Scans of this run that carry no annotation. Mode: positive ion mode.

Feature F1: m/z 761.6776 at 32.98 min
665.6519:2.3,666.7797:9.6,667.7075:30.0,683.8343:2.0,684.7772:11.5,685.7004:44.4,686.5060:1.3,692.4305:2.1,693.5461:1.3,702.8305:34.8,703.7286:100.0,705.2039:1.5,743.5815:9.1,744.4991:3.4

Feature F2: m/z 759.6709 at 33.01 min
108.8535:3.2,110.1098:3.2,184.0741:3.5,189.8602:3.2,224.9868:3.2,300.2948:3.7,355.3019:5.5,367.2975:4.1,384.3255:100.0,401.3520:56.6,424.9381:3.3,570.4957:3.4,665.6014:11.5,681.1254:3.1

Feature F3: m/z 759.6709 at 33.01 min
665.6804:31.4,683.6967:42.1,701.6954:100.0,702.3904:4.2,741.5610:1.5

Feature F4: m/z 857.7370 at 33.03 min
151.0750:16.0,165.0906:100.0,175.0749:26.2,177.0907:15.7,179.1063:42.4,189.0907:11.1,191.1060:6.2,203.1064:4.7,205.1219:7.7,219.1372:6.5,325.1429:5.8,441.3716:52.4,443.3870:19.1,591.4390:14.2

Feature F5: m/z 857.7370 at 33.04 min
179.0514:2.3,245.0986:2.6,415.4398:4.2,417.4515:2.7,429.3460:4.4,441.3907:100.0,443.4317:19.6,577.4038:2.4,579.5048:2.1,591.4709:82.6,592.1519:2.6,593.4986:10.1,633.4218:2.5,839.8361:6.6

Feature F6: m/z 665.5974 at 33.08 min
100.1116:4.1,105.0694:6.9,355.2992:8.7,364.3571:3.2,367.2989:3.5,381.3836:11.4,383.3987:11.5,384.3256:100.0,401.3520:23.4,497.2713:3.5,553.3342:6.3,609.3966:5.0,647.6441:37.9,665.5940:9.5

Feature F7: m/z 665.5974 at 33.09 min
355.3362:1.3,367.3039:1.3,384.3240:47.9,401.3510:78.4,552.3898:2.9,553.3628:6.5,607.3399:1.3,608.5118:10.7,609.4262:39.7,610.1462:1.9,630.6725:3.4,647.6417:100.0,648.4941:7.0

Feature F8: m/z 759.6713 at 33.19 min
665.6276:32.3,683.6387:43.3,684.3601:2.0,701.6290:100.0,702.3981:2.6,741.6406:1.1

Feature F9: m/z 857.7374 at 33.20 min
179.0543:2.5,189.0216:1.9,415.4717:3.2,417.4883:2.4,429.4692:4.2,439.4462:1.9,441.3958:100.0,443.4337:19.8,577.4727:2.4,579.5139:2.7,591.4702:81.6,593.5240:10.1,633.5244:2.6,839.8101:5.6

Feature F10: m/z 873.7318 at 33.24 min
151.0750:19.1,165.0907:100.0,175.0750:31.8,177.0907:24.0,179.1065:22.7,191.1058:9.5,205.1222:9.9,325.1425:13.7,339.1573:8.5,441.3715:15.7,522.5940:10.5,578.6597:16.5,591.4393:14.1,607.4391:9.3

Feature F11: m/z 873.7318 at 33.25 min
415.3347:9.3,433.3362:9.3,439.3212:23.0,441.3395:31.8,443.3682:11.3,457.3915:15.6,578.7353:9.1,589.4651:15.7,591.4348:72.0,593.4818:10.8,607.4592:60.0,805.4899:8.3,855.7351:100.0,856.9445:27.4

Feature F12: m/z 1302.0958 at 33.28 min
165.0907:13.5,523.0793:1.9,560.4240:3.3,590.4180:3.4,855.7196:3.9,856.7202:5.4,857.7280:11.0,873.7232:5.5,1166.7744:1.9,1203.6338:2.0,1215.9819:1.9,1250.8794:2.0,1284.0775:5.9,1302.0845:100.0

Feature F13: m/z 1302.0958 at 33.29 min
849.8818:7.2,855.8181:18.8,856.8329:15.2,857.8427:13.7,867.8631:8.7,873.9570:26.0,987.9684:8.3,988.8998:7.3,1004.9033:8.0,1017.9885:7.5,1266.2494:22.2,1283.6721:49.7,1284.3230:100.0,1285.2279:6.7

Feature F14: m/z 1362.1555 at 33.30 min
856.8564:67.6,857.8971:86.1,858.8281:86.7,859.8195:93.5,873.8053:16.1,874.9437:65.8,875.8516:31.0,1286.4128:16.3,1302.5492:33.3,1303.6224:29.6,1304.2806:96.4,1326.1406:17.7,1343.6655:81.6,1344.4149:100.0

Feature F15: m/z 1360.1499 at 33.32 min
441.4294:9.0,589.5322:4.1,591.5580:5.8,855.7764:78.2,856.8745:5.9,857.8251:100.0,873.7687:38.2,930.8953:4.1,1284.3647:4.5,1300.4801:7.5,1302.1274:45.7,1341.4261:10.1,1342.3347:19.7,1343.3365:3.9

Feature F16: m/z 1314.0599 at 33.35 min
165.0907:3.4,457.3287:2.6,483.3460:4.7,601.3868:58.1,603.4012:3.0,867.6839:16.1,884.6897:2.8,885.6944:5.7,922.6995:2.8,1016.7444:6.0,1029.7515:21.1,1278.0398:6.3,1296.0480:88.8,1314.0537:100.0

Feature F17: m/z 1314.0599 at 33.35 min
601.4395:7.0,747.7805:5.4,853.8680:1.4,867.8068:18.1,869.8932:1.9,870.8587:2.1,871.9379:2.1,885.8575:7.2,1029.9496:8.9,1047.9561:1.6,1278.2469:14.4,1286.3809:2.1,1296.2019:100.0,1297.1692:2.1

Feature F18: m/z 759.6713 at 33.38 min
665.6688:32.0,683.7018:44.9,701.6557:100.0,702.5251:5.4,741.5043:1.2

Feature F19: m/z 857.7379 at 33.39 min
179.0309:2.4,415.3770:4.3,417.5134:2.7,429.3425:3.3,439.3726:2.6,441.3973:100.0,443.3889:18.9,577.4922:3.5,590.6787:4.7,591.4996:79.9,592.3460:2.7,593.5142:10.7,633.6254:2.6,839.8567:10.8

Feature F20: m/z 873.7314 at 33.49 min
439.4270:3.0,441.4299:3.7,443.4857:3.2,589.4448:6.0,591.5093:6.8,593.5375:3.0,607.4805:9.9,719.4818:4.1,737.2546:3.2,805.4601:15.2,837.7814:7.2,838.8510:3.6,855.6716:100.0,856.7863:17.6

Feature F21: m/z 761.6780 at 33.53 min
111.1166:4.8,184.0725:33.0,384.3257:10.5,385.3275:22.8,386.3307:14.2,401.3523:13.9,402.3542:26.3,403.3585:19.3,495.3445:21.6,666.6002:5.6,667.6010:37.6,692.3199:5.9,743.2798:4.6,761.6782:100.0

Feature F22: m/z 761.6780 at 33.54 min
495.3502:2.2,665.6176:1.8,666.8066:9.7,667.6790:29.6,684.7574:11.5,685.6776:42.7,692.4017:2.5,701.6744:2.0,702.8267:32.2,703.6839:100.0,704.4447:3.6,742.7911:1.6,743.5686:9.1,744.5788:2.1

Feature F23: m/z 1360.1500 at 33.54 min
122.8713:44.2,165.0903:100.0,185.9812:67.0,256.8884:54.7,384.2146:52.3,415.3920:55.0,491.4330:65.6,549.4358:51.6,595.2567:66.8,827.0504:84.2,931.3463:55.5,935.3715:69.2,938.1535:61.3,1223.4774:65.8

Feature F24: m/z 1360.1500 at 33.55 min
854.6725:11.1,855.7625:100.0,857.8483:80.4,873.8759:52.4,931.8477:11.3,1284.1992:17.0,1299.4974:7.7,1300.3381:14.3,1301.5159:21.7,1302.2640:47.3,1324.3790:7.4,1341.4431:35.7,1342.2921:67.6,1343.1960:10.0

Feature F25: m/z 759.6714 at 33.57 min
664.7133:1.6,665.6560:31.4,683.6415:44.0,701.6486:100.0,702.3114:4.4,741.6652:1.3

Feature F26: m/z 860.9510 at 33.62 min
282.3147:3.0,296.3305:7.0,300.3253:29.6,301.3286:0.6,324.3612:0.6,328.3569:2.7,338.3776:1.7,352.3933:3.4,356.3880:16.1,357.3909:0.5,842.9396:5.0,860.9494:100.0

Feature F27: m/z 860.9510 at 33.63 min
282.2343:4.9,296.2943:9.7,300.2544:59.7,328.4036:8.8,356.3661:50.6,357.4295:4.7,843.0838:100.0,844.0828:22.9

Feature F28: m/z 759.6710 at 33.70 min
102.1274:3.6,103.0249:3.6,134.8978:3.7,355.3013:3.8,384.3256:100.0,385.3595:3.2,401.3517:73.0,440.0448:3.6,457.3530:3.0,654.0728:3.8,665.5966:27.0,668.6619:3.3,684.7243:3.8,734.5215:3.6

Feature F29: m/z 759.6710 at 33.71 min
665.6656:32.0,683.6635:41.6,684.3845:1.5,701.6548:100.0,702.4164:3.4

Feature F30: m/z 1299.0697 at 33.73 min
165.0905:99.3,325.1426:26.7,485.3610:57.5,589.4231:43.4,815.7252:32.9,853.7031:98.7,855.7208:35.8,856.7211:40.9,857.7291:36.9,870.7086:31.8,871.7138:100.0,1015.7717:25.3,1282.0624:56.8,1299.0585:59.8

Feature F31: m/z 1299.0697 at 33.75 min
589.4129:17.0,815.8080:18.2,853.8013:47.8,855.7953:19.1,856.8579:20.6,857.8432:15.8,871.7925:42.1,1000.6533:10.1,1001.9114:11.5,1015.9060:16.9,1033.9126:9.6,1264.3279:11.5,1281.4408:18.0,1282.2379:100.0

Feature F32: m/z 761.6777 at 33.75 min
184.0732:25.5,185.0770:3.7,270.3145:11.8,384.3217:6.9,385.3281:13.9,386.3315:8.4,401.3506:12.3,402.3540:25.9,403.3553:17.9,495.3418:6.1,666.6032:4.5,667.6024:39.8,692.3180:8.4,761.6772:100.0

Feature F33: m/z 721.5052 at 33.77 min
291.2140:3.2,309.1909:1.5,335.2401:3.0,582.4488:2.8,617.4746:2.1,620.4454:2.5,654.4201:7.4,661.5005:3.3,663.6627:5.7,664.8202:4.8,666.4202:3.2,703.9304:6.5,704.8898:16.8,705.5925:100.0

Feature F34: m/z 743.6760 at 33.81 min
102.1273:9.4,221.0475:24.0,237.0424:20.2,239.0563:8.9,314.1118:8.4,383.1806:15.6,384.3258:38.5,386.3401:58.7,401.3520:25.1,403.3674:21.2,577.2424:12.6,605.2335:100.0,667.6174:8.6,674.3038:72.3

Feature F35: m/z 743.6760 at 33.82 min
473.3734:1.3,667.0154:5.6,667.7162:63.5,668.6271:1.1,674.3879:15.6,675.4152:4.4,685.6796:100.0,686.7410:2.1,725.0309:2.9,725.7004:8.8,726.6399:3.3

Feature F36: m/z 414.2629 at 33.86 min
109.0944:2.3,123.1031:1.7,201.0964:1.7,205.1793:1.9,216.0494:18.2,217.0652:2.5,235.2352:2.5,242.1871:1.8,255.2033:2.1,329.2767:1.8,395.3364:24.4,396.3385:78.5,397.3228:43.0,414.2592:100.0

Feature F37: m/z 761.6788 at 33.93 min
495.4307:1.1,665.6876:2.1,666.8254:9.9,667.6854:27.8,684.6146:11.4,685.6647:43.0,692.3878:2.0,701.8271:2.5,702.8289:30.6,703.6960:100.0,705.1534:1.7,743.0311:2.4,743.7068:7.8,744.8022:1.2

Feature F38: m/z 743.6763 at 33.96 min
473.4710:1.1,667.6210:74.5,674.2979:15.7,675.3864:4.4,685.6244:100.0,686.3843:3.1,687.3347:1.9,724.8571:3.8,725.5912:8.6,726.5690:2.6

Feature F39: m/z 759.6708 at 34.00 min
665.6435:31.9,683.6674:42.9,684.3929:1.6,701.6395:100.0,702.2657:3.4,741.5178:1.1

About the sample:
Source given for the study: soil microbial community
Instrument: LTQ Orbitrap Velos Pro
Sample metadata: time: 180 min after wet-up; method: LC-MS/MS positive mode, reversed-phase lipidomics; material: arid grassland soil; treatment: rewetting with water to 19% gravimetric water
Project: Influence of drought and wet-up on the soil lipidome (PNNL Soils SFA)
